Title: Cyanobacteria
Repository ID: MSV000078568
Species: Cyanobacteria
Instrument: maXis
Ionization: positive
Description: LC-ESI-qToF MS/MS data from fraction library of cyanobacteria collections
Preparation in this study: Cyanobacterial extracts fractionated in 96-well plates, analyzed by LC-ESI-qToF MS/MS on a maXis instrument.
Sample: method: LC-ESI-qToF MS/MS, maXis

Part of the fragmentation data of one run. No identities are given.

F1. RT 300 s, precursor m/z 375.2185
150.095 12
156.116 16
171.126 13
187.064 12
192.109 42
193.086 16
194.087 14
203.112 13
205.078 18
213.124 11
220.112 13
233.115 32
237.111 21
241.158 12
249.107 27
261.142 13
262.050 12
271.114 12
286.190 12
289.140 33
290.139 22
300.166 14
301.121 12
327.156 48
328.157 24
329.140 25
329.169 37
329.212 12
337.666 14
348.154 13
351.084 11
352.114 12
355.182 16
359.211 14
370.764 14
373.193 100

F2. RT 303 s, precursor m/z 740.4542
121.079 3
154.084 3
154.121 6
155.126 3
170.114 3
186.146 5
188.050 41
189.050 6
205.077 18
260.163 9
261.021 3
262.176 3
305.065 4
329.072 4
374.191 5
391.207 5
410.281 4
428.208 3
457.698 4
465.233 6
482.249 3
496.259 8
525.267 3
546.326 4
559.255 4
559.331 100
560.332 23
561.330 19
561.381 4
562.327 4
582.336 4
661.880 3
677.227 4
708.416 8
710.398 6
710.418 4

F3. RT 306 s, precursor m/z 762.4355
107.965 81
195.106 64
243.939 58
314.184 67
333.084 62
335.163 62
347.227 62
354.179 58
357.201 89
375.235 89
385.244 58
391.146 63
400.750 75
410.144 60
429.102 73
429.148 62
453.895 58
500.351 93
538.902 71
540.243 73
581.308 100
588.920 64
629.038 59
639.052 64
645.741 59
648.987 60
649.051 59
658.611 63
662.878 73
669.340 59
675.068 60
687.015 71
721.044 59
733.276 77
745.154 68
746.317 59

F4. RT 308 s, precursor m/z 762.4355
95.086 65
215.040 63
243.165 51
282.127 52
301.124 65
303.089 56
313.166 57
319.224 68
363.263 63
372.220 80
385.220 52
417.236 68
421.238 73
431.245 100
433.164 54
503.346 59
547.074 52
562.540 55
590.374 51
610.285 59
617.772 62
640.340 61
680.893 55
682.930 51
685.140 96
686.373 54
689.740 56
692.838 56
697.735 80
699.113 51
702.454 72
731.417 55
739.492 51
746.023 63
759.226 52
759.303 51

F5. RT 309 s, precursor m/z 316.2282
105.069 45
111.043 39
131.018 40
131.082 44
133.102 100
135.102 56
163.068 38
163.142 43
165.085 44
170.024 39
183.130 48
184.108 43
192.117 39
194.195 50
203.109 39
206.033 64
207.045 43
213.164 39
227.179 39
236.942 53
251.235 39
255.185 45
257.196 60
259.896 51
271.168 58
273.156 43
276.932 46
281.141 44
288.900 43
289.960 53
296.044 39
299.197 92
299.231 68
301.211 39
310.852 46
313.176 43

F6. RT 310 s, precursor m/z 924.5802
184.075 4
229.881 4
280.981 4
335.081 5
348.222 5
348.972 5
437.199 5
454.943 4
545.994 4
555.312 5
610.757 4
650.300 5
666.690 4
675.440 4
677.963 9
678.096 4
697.745 5
722.492 4
732.979 4
789.991 4
826.606 4
835.471 5
865.497 4
874.532 5
921.359 4
921.474 5
921.637 4
922.008 100
922.154 5
922.606 4
923.002 21

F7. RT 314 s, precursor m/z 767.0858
105.085 6
201.114 4
210.144 7
225.156 5
235.155 6
239.143 9
247.135 5
250.167 5
254.166 7
255.133 5
257.148 5
260.156 5
350.182 5
351.177 5
356.125 4
381.069 6
423.081 8
441.093 10
457.272 5
462.299 5
483.097 6
497.212 11
505.080 5
546.780 5
565.106 11
595.278 5
625.122 21
628.678 5
652.332 5
685.146 100
686.149 25
687.145 8
763.421 33
764.422 23
765.072 71
765.439 8

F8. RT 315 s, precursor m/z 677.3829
181.080 10
183.062 11
233.033 10
269.128 10
275.153 13
290.217 11
326.203 10
347.672 11
348.169 21
350.163 14
351.172 19
353.265 10
355.187 11
357.189 10
359.185 11
373.178 11
515.316 100
515.402 14
516.320 32
525.120 10
550.188 11
566.346 11
569.681 11
573.392 12
580.333 11
583.171 11
593.834 11
597.217 12
608.791 11
623.712 11
645.821 10
661.335 11
673.398 10
674.362 33
674.860 29
675.129 11

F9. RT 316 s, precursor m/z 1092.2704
239.140 5
244.174 3
259.190 3
276.226 3
314.183 3
345.210 3
345.245 4
347.181 3
348.168 100
348.291 3
349.091 3
349.170 13
350.167 30
351.170 4
352.185 4
353.117 3
353.183 4
354.193 4
357.201 5
359.261 4
396.220 3
431.061 3
433.263 3
501.098 3
565.098 3
609.351 3
613.386 3
625.121 8
627.129 3
677.358 5
681.344 3
685.145 5
765.067 6
767.065 4
810.236 3
1023.053 4

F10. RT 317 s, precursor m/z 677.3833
102.089 15
203.061 16
237.006 11
259.104 16
260.082 12
267.241 20
267.986 15
293.103 13
300.137 12
307.911 12
325.180 14
343.175 12
347.177 16
352.054 15
354.227 13
358.170 16
373.186 12
386.236 11
392.177 11
395.206 12
407.166 17
447.245 14
486.176 12
497.427 12
501.243 14
512.333 12
515.317 100
516.319 32
518.351 13
577.054 11
581.428 14
591.458 12
593.333 15
630.112 12
667.791 11
675.487 11

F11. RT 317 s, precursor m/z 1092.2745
120.088 8
181.048 6
239.141 6
259.171 7
291.072 6
299.162 6
314.180 8
339.196 7
343.148 6
345.194 11
346.156 6
347.134 6
347.184 7
348.167 100
349.051 6
349.176 31
350.172 36
350.234 6
352.185 6
355.179 14
517.210 6
609.307 7
625.119 11
646.135 6
677.386 6
685.142 14
686.160 8
724.313 6
741.225 6
765.079 12
766.101 8
767.075 13
767.127 8
769.045 7
988.076 6
1024.620 6

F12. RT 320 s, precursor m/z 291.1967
93.067 42
95.051 46
95.086 46
108.856 39
119.056 41
119.088 42
121.080 38
122.086 48
125.135 36
133.101 56
135.114 36
149.131 36
160.130 49
172.118 36
181.082 36
183.070 42
191.102 38
206.101 73
207.005 41
208.170 43
211.092 39
213.100 39
228.200 37
229.074 60
239.105 41
239.162 43
257.095 41
257.116 70
257.933 44
259.098 44
273.177 58
275.206 36
280.111 36
280.134 37
289.132 100
289.208 56

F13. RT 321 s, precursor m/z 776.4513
167.083 4
172.065 4
221.193 4
269.158 4
269.207 4
315.151 4
329.155 5
355.213 4
358.865 4
376.211 6
379.174 5
404.240 4
409.241 4
422.117 4
445.298 5
448.273 4
451.253 4
467.161 5
493.282 7
494.258 4
509.247 4
523.726 6
555.693 5
581.308 4
582.297 4
583.306 4
591.865 4
607.182 4
622.287 4
642.256 4
670.381 4
709.048 4
721.167 4
773.287 4
774.322 4
776.440 100

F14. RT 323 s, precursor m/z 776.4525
123.078 81
148.072 85
149.107 77
188.043 75
195.100 94
206.096 79
254.131 71
261.072 75
285.043 73
291.168 88
291.197 77
298.103 83
309.195 79
332.199 81
397.168 71
399.253 73
404.232 73
423.226 86
472.308 75
477.239 73
491.209 92
507.081 88
550.269 77
583.610 73
593.955 81
613.378 73
615.356 77
620.780 100
633.104 85
661.363 83
662.351 85
701.142 86
707.380 86
711.382 83
744.427 85
774.416 79

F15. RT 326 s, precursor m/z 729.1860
98.855 57
124.089 38
135.077 73
154.123 52
155.083 42
169.098 65
173.134 39
183.087 40
185.101 39
199.099 42
199.144 42
215.107 43
223.148 43
224.151 89
241.168 44
269.184 38
297.181 100
314.180 62
315.192 38
324.093 45
327.204 40
328.058 47
348.161 51
355.184 38
357.189 42
373.192 40
445.235 54
448.201 43
542.281 38
601.274 64
602.297 63
643.346 45
669.145 42
713.831 40
717.761 45
727.456 44

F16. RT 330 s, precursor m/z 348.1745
111.043 3
120.080 2
120.980 3
135.121 3
191.103 3
193.084 3
209.122 3
223.091 3
228.053 2
231.075 3
244.172 2
247.085 4
251.144 3
254.165 3
261.095 2
263.015 2
264.110 3
266.152 2
268.290 3
269.161 3
275.067 3
283.044 2
289.133 2
290.180 3
292.085 4
297.162 3
302.892 3
304.113 3
309.131 3
315.202 3
325.170 6
326.166 3
328.905 3
339.134 3
346.224 3
348.170 100

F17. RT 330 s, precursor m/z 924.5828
229.079 5
233.055 5
236.155 5
237.126 6
315.187 5
326.168 5
331.151 4
337.026 4
349.151 5
413.241 4
415.145 5
421.152 6
479.250 5
493.281 4
509.265 4
510.353 4
522.224 5
525.303 5
543.389 6
566.390 4
581.409 4
678.968 5
695.986 6
721.458 7
751.273 5
813.589 4
815.594 5
821.208 7
822.093 4
839.198 5
920.479 4
921.402 8
922.009 100
922.478 6
922.554 8
923.019 17

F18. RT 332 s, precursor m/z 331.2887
106.032 15
122.112 20
133.104 16
135.075 19
140.136 15
169.099 17
193.085 15
204.111 100
205.118 15
207.091 15
207.100 14
217.083 15
221.221 14
222.179 14
229.080 21
232.184 18
233.102 16
237.088 17
239.235 26
242.154 16
245.114 21
247.130 39
255.144 14
257.150 14
261.168 15
266.928 15
270.144 21
292.223 14
295.186 16
295.211 19
309.662 16
313.711 16
314.272 23
316.194 20
316.286 16
329.190 21

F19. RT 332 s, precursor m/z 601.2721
125.945 8
151.077 6
158.979 7
164.104 6
174.036 7
188.050 8
198.997 5
205.020 8
222.206 5
231.060 6
242.269 5
255.093 7
270.984 12
289.177 6
291.198 7
336.091 7
340.660 6
345.029 9
348.170 5
357.276 6
368.239 7
411.229 7
421.151 8
428.265 6
450.703 5
462.723 8
466.108 6
487.050 7
490.839 5
505.159 6
521.719 5
562.908 6
574.404 6
581.261 8
586.295 6
601.264 100

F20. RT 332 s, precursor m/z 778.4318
129.069 15
154.962 16
184.073 17
186.145 19
187.110 16
189.097 18
225.121 18
300.879 16
307.209 15
314.276 16
330.065 20
333.204 16
348.170 15
354.250 17
368.999 16
405.241 15
415.202 18
423.203 17
438.187 16
451.253 16
466.172 20
565.802 16
581.312 48
582.318 22
583.305 19
598.386 17
602.302 19
641.242 17
656.365 15
671.401 15
694.516 15
696.563 19
699.350 16
721.787 20
734.413 15
776.441 100

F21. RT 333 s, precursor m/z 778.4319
103.980 18
129.050 25
147.120 19
183.137 20
193.081 21
219.099 20
235.147 19
305.248 19
326.099 18
334.236 18
335.215 22
372.145 19
406.082 19
407.250 20
440.957 23
476.213 19
477.547 21
480.226 21
496.300 18
521.219 18
528.281 18
536.216 24
581.309 99
582.310 24
583.318 25
599.701 19
617.238 18
659.699 18
664.816 21
687.776 19
689.991 24
699.139 25
717.009 20
732.688 26
745.387 20
776.440 100

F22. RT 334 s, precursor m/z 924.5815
177.135 11
302.213 7
305.078 8
358.141 8
424.902 7
444.244 7
450.855 8
452.937 7
457.217 7
474.941 8
481.963 7
487.181 7
489.231 7
512.325 7
518.206 7
527.321 8
549.339 7
558.247 7
584.335 8
602.863 7
637.417 7
677.974 8
678.039 7
678.236 7
682.265 7
743.823 7
789.986 11
790.033 13
805.365 7
849.382 9
879.985 9
920.755 7
921.511 8
922.012 100
923.012 41
924.571 26

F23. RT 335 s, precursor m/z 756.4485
138.090 14
153.090 10
153.114 12
154.121 22
155.118 11
186.150 21
187.152 10
188.054 20
208.129 11
243.001 13
260.163 41
292.189 19
293.189 14
321.158 11
336.259 10
338.260 10
375.203 11
414.213 10
450.197 10
464.237 19
465.245 12
496.262 38
559.331 46
560.336 17
561.328 17
562.330 14
597.223 12
611.752 10
626.740 10
645.893 11
647.199 10
665.761 11
724.412 100
725.411 34
726.405 14
727.419 12

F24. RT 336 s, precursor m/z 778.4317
209.136 14
224.180 14
284.976 15
301.162 15
310.207 14
320.207 17
338.266 29
396.174 16
399.221 14
481.191 15
503.228 14
516.330 21
518.319 15
519.367 17
549.291 87
549.782 14
550.294 29
553.785 14
567.257 14
581.311 68
582.318 25
587.380 14
611.078 17
611.767 14
658.156 14
660.395 16
699.108 17
708.380 18
724.104 14
725.396 15
726.554 15
738.767 14
754.479 14
773.996 14
776.362 22
776.433 100

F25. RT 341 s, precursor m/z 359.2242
133.104 26
147.077 30
155.069 23
160.986 23
167.083 40
169.106 27
192.087 27
229.176 23
230.125 41
238.129 27
242.102 24
258.976 26
263.163 26
272.136 23
279.199 28
281.108 23
285.186 24
287.161 24
289.696 27
293.134 24
294.284 28
295.173 31
305.186 36
323.131 28
325.031 23
325.920 28
328.263 24
333.331 31
338.910 24
341.186 27
342.301 45
352.906 25
354.685 26
357.146 100
357.201 77
357.353 26

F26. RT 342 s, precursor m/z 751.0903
175.107 6
186.149 6
188.055 4
191.043 4
209.129 6
223.145 17
241.158 15
246.138 4
261.159 9
279.172 13
280.180 6
283.170 7
297.185 6
339.192 5
357.213 4
361.163 6
365.175 4
399.218 4
421.197 7
425.095 8
467.106 7
481.216 8
482.224 7
496.268 7
524.282 4
541.237 5
542.317 4
559.330 5
609.132 22
610.137 8
669.151 75
670.152 33
671.174 8
724.415 14
749.079 100
749.279 5

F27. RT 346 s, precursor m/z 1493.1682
178.077 5
280.178 6
406.082 5
425.095 6
439.112 4
476.282 4
481.212 6
504.180 5
514.285 4
526.065 4
550.137 5
588.248 5
600.241 5
637.121 4
669.153 21
670.167 8
685.138 22
686.134 7
710.187 6
749.082 14
750.109 9
751.076 18
751.153 5
752.091 9
763.136 14
764.231 4
765.052 80
765.113 22
766.058 18
767.053 100
768.048 27
769.055 23
770.077 5
957.054 5
1309.217 5
1491.226 6

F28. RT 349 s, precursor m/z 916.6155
100.112 16
104.139 24
107.965 20
157.105 27
213.157 23
224.151 16
227.174 28
229.064 20
238.176 37
251.172 16
269.194 19
270.204 47
331.198 64
336.212 16
358.236 33
430.268 37
431.276 30
437.296 17
453.950 18
459.224 16
469.323 33
487.337 41
488.351 24
494.360 17
501.354 32
540.391 17
586.404 19
587.395 21
633.359 18
713.506 100
714.506 89
715.508 22
718.844 18
749.069 20
750.051 16
789.967 26

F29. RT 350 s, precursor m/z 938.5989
145.059 30
235.120 30
238.138 29
249.142 35
316.198 31
375.084 36
425.247 30
438.262 29
500.335 28
502.317 54
504.162 28
513.063 28
527.710 36
541.359 29
580.395 70
582.398 30
593.804 30
603.157 28
691.493 58
707.533 30
735.482 100
736.489 40
749.077 46
752.066 42
766.460 35
801.282 34
810.484 28
812.851 34
839.071 34
858.106 29
865.843 30
883.940 28
898.128 31
930.087 28
935.536 28
936.561 46

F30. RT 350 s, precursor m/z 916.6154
100.111 14
155.103 14
156.101 16
187.133 12
206.148 14
227.174 7
228.177 7
231.260 8
238.178 9
270.208 20
331.197 42
332.200 19
357.240 9
405.273 8
430.267 34
437.301 14
438.299 8
455.307 12
469.323 12
487.339 44
488.338 14
501.355 14
527.372 7
554.373 8
586.408 29
587.399 21
614.443 9
713.507 100
714.505 58
715.515 11
749.102 8
750.086 10
808.090 12
809.093 16
884.571 8
916.602 35

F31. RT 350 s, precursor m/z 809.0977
201.134 15
221.131 14
225.160 12
233.134 13
235.148 18
239.141 53
251.181 11
254.164 24
263.137 13
277.157 13
278.163 23
281.150 12
295.166 17
299.163 16
313.181 24
314.180 12
355.189 21
381.067 17
405.066 14
419.188 25
423.076 26
424.089 14
437.212 14
479.202 31
480.200 11
539.224 24
540.227 17
607.113 29
667.142 17
727.159 83
728.156 15
729.132 17
729.173 13
751.074 13
807.085 100
807.412 15

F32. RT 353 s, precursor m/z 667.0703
207.115 10
221.133 12
223.114 12
235.145 24
236.151 20
237.166 9
261.160 8
264.148 14
278.164 18
279.173 24
280.178 9
315.070 24
317.070 14
357.084 10
358.091 16
359.080 11
360.091 9
363.056 15
375.092 9
380.128 9
381.072 10
405.068 19
406.078 13
423.081 11
465.095 11
484.997 100
485.998 13
486.993 77
487.997 11
503.009 20
504.005 17
505.003 19
545.017 24
546.029 11
547.015 26
605.040 11

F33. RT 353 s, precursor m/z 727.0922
221.131 29
223.110 14
223.146 16
235.147 64
236.152 51
237.161 15
261.161 15
277.158 14
278.167 19
279.173 35
315.076 18
317.073 14
318.077 28
319.064 19
321.072 19
333.083 14
360.091 17
363.058 16
375.090 13
405.068 24
423.080 18
444.983 20
484.997 55
485.999 17
486.995 100
487.999 16
503.008 34
504.013 20
505.008 43
506.009 18
545.017 28
547.014 26
548.015 15
565.027 17
607.034 18
667.063 14

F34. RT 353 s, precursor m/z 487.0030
119.081 9
155.007 34
159.022 12
175.109 8
199.054 10
200.080 12
201.909 12
202.036 9
203.090 9
211.037 9
211.148 9
217.135 10
220.019 8
220.140 11
223.148 13
225.162 17
229.049 11
235.149 9
243.097 9
264.078 10
281.051 11
281.154 10
283.144 9
311.157 9
313.271 100
314.277 10
326.046 11
333.150 10
337.172 9
393.233 15
417.265 10
425.177 9
442.514 9
449.265 27
468.285 9
484.997 9

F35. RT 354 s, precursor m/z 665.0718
194.114 7
195.117 7
221.132 11
235.146 21
236.151 12
237.158 13
263.144 7
277.161 10
278.165 15
279.172 51
280.173 10
315.074 8
318.081 7
357.082 9
358.088 11
359.093 10
360.091 13
363.056 14
405.067 22
406.075 9
423.079 12
442.984 11
444.982 9
484.995 100
485.997 28
486.993 97
487.998 20
503.007 47
504.007 7
505.005 36
545.017 30
547.015 37
548.013 9
565.024 7
605.038 11
607.035 14

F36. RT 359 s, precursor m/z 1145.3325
166.097 2
207.069 2
229.079 2
249.098 2
270.996 2
295.165 2
306.011 2
358.237 7
358.662 2
359.217 100
359.917 2
360.220 26
361.231 17
363.206 3
364.287 2
365.188 2
381.059 2
395.971 2
421.226 4
422.222 2
423.087 2
509.270 2
515.247 2
539.248 4
570.204 2
599.336 2
667.124 4
727.159 3
728.161 2
729.454 2
764.825 2
807.078 3
808.077 3
809.094 5
1019.384 2
1112.496 2

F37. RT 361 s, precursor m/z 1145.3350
195.117 3
236.155 3
240.763 3
259.136 3
270.334 3
288.133 3
313.177 4
346.023 3
355.183 5
355.251 3
357.198 7
357.238 3
358.233 10
359.218 100
359.274 3
360.219 20
361.227 14
363.211 5
363.257 4
364.167 4
365.187 3
375.210 4
385.252 3
415.275 3
417.269 3
421.230 16
422.234 4
436.310 4
481.212 3
612.850 3
727.160 6
797.078 3
807.079 4
809.089 6
810.089 4
1068.630 3

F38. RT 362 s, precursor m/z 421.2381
105.071 67
138.064 63
145.097 49
146.984 100
175.072 53
177.010 68
184.070 63
199.070 49
215.104 54
220.122 67
221.055 71
221.112 58
230.090 73
235.007 67
262.137 51
269.099 51
293.144 53
314.201 51
321.156 71
333.182 54
335.209 54
335.252 53
339.112 55
341.206 50
341.268 58
350.891 68
351.182 63
352.190 59
355.202 88
356.193 58
366.038 53
373.188 62
377.203 60
401.185 58
402.241 56
419.194 79

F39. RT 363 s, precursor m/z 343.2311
135.077 45
135.119 45
147.125 42
149.092 38
149.138 37
154.056 38
155.106 39
158.994 41
161.132 47
163.073 49
168.074 48
169.116 37
181.074 42
185.084 45
185.136 43
195.133 44
201.123 37
208.095 38
221.198 57
235.119 43
243.097 38
245.074 44
248.960 45
255.172 39
256.006 55
263.125 46
267.267 47
278.900 38
302.223 38
309.043 62
309.176 40
309.246 38
321.158 50
327.195 50
341.206 100
341.256 42

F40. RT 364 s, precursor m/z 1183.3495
211.144 9
221.130 10
225.133 11
249.151 10
250.164 9
277.147 10
317.161 14
337.178 15
359.213 13
381.246 10
393.220 18
395.194 14
395.356 11
397.232 100
398.242 29
399.211 14
401.230 22
403.253 21
403.284 11
405.236 10
483.101 20
533.064 9
539.222 31
600.244 16
607.111 11
609.133 18
650.473 11
667.134 25
668.138 20
727.154 53
728.163 27
807.087 51
808.087 18
809.083 55
810.083 38
1183.333 12
